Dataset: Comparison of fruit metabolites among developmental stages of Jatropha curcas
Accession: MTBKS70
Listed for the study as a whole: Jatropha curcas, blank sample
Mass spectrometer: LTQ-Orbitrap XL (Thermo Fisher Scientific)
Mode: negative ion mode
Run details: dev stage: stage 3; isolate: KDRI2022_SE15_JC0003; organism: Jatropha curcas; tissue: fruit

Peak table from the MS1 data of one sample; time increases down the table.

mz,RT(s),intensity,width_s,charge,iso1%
951.018,1167,3.5e5,15,-,-
951.007,1167,2.4e5,17,1,57
952.124,1167,1.6e5,13,-,-
1014.068,1167,1.0e5,17,-,-
891.198,1167,1.0e5,8,-,-
1173.040,1167,9.2e4,18,-,-
1025.376,1167,8.6e4,25,2,95
1049.039,1167,8.1e4,21,-,-
1426.106,1167,7.3e4,20,2,122
225.056,1167,7.2e4,41,-,-
1435.108,1169,6.0e5,10,2,123
585.017,1169,2.1e5,18,2,54
493.021,1169,1.1e5,21,2,49
1013.073,1169,7.0e4,24,-,-
483.077,1170,1.3e5,10,-,-
1348.632,1170,9.4e4,10,-,-
969.708,1170,9.0e4,18,-,-
474.025,1172,7.1e5,13,2,40
1204.636,1172,1.7e5,10,2,112
1212.633,1172,1.6e5,8,2,85
572.031,1172,1.5e5,16,2,59
175.025,1172,9.5e4,16,-,-
573.061,1172,7.3e4,10,-,-
389.181,1172,7.0e4,6,-,-
949.057,1174,5.0e5,11,1,52
1443.106,1174,2.4e5,10,2,153
664.028,1174,2.0e5,16,2,61
1145.070,1174,1.9e5,10,1,55
1316.176,1174,1.3e5,11,1,73
1003.043,1174,1.0e5,11,1,62
1133.623,1174,9.9e4,8,1,67
1283.648,1174,9.6e4,8,2,96
1385.783,1174,8.0e4,13,-,-
1104.387,1174,7.7e4,14,2,107
593.014,1175,1.1e5,11,2,70
969.206,1175,1.0e5,16,-,-
438.032,1175,9.5e4,18,2,64
577.046,1175,9.1e4,11,-,-
1451.102,1175,8.0e4,10,2,113
967.029,1175,7.9e4,8,-,-
967.114,1175,6.7e4,6,-,-
1118.098,1177,4.3e5,13,2,101
433.207,1177,3.3e5,8,1,23
1109.041,1177,9.9e4,18,-,-
657.585,1177,7.4e4,13,2,48
561.033,1177,7.0e4,13,-,-
467.035,1178,4.9e5,18,2,51
1047.086,1178,2.2e5,15,2,86
665.025,1178,1.3e5,14,-,-
501.018,1178,9.0e4,15,-,-
572.064,1178,7.8e4,13,-,-
355.103,1180,2.5e5,8,-,-
344.988,1180,1.4e5,13,-,-
673.033,1180,9.4e4,10,2,55
1127.606,1182,6.1e5,12,1,31
1213.641,1182,1.4e5,18,2,78
385.113,1182,1.1e5,5,-,-
431.191,1182,9.4e4,7,-,-
462.043,1182,6.7e4,13,-,-
427.181,1183,4.3e5,10,1,16
1040.091,1183,4.2e5,23,1,22
1145.114,1183,2.2e5,15,1,53
586.051,1183,1.3e5,10,2,55
1476.212,1183,1.2e5,13,1,79
381.176,1183,8.6e4,8,-,-
323.124,1183,7.1e4,7,-,-
671.064,1183,6.7e4,16,-,-
661.049,1185,2.7e5,7,2,52
573.033,1185,1.4e5,10,2,45
225.056,1185,1.2e5,41,-,-
1163.081,1185,1.2e5,12,-,-
585.217,1185,1.0e5,7,-,-
165.040,1185,8.0e4,10,-,-
652.044,1185,7.8e4,12,-,-
1137.591,1185,7.5e4,7,-,-
505.098,1187,3.8e5,8,1,32
374.999,1187,2.3e5,8,-,-
317.040,1187,1.5e5,10,2,29
1147.074,1187,1.4e5,15,1,51
579.062,1187,9.0e4,11,-,-
983.099,1188,7.3e5,8,1,42
133.014,1188,2.6e5,18,-,-
331.009,1188,1.8e5,8,-,-
965.088,1190,3.8e5,10,1,40
1101.068,1190,1.7e5,10,1,65
388.968,1190,1.1e5,14,-,-
951.031,1190,1.0e5,21,-,-
363.093,1190,7.9e4,9,-,-
221.003,1190,7.0e4,11,-,-
402.999,1192,7.7e5,13,1,20
124.017,1192,2.5e5,8,-,-
139.004,1192,2.3e5,13,-,-
219.006,1192,2.2e5,14,-,-
183.033,1192,1.4e5,13,-,-
111.009,1192,1.4e5,13,-,-
159.066,1192,7.2e4,11,-,-
1127.286,1193,6.4e5,6,1,64
140.011,1193,3.3e5,9,-,-
747.176,1193,3.2e5,6,1,37
168.006,1193,2.3e5,13,-,-
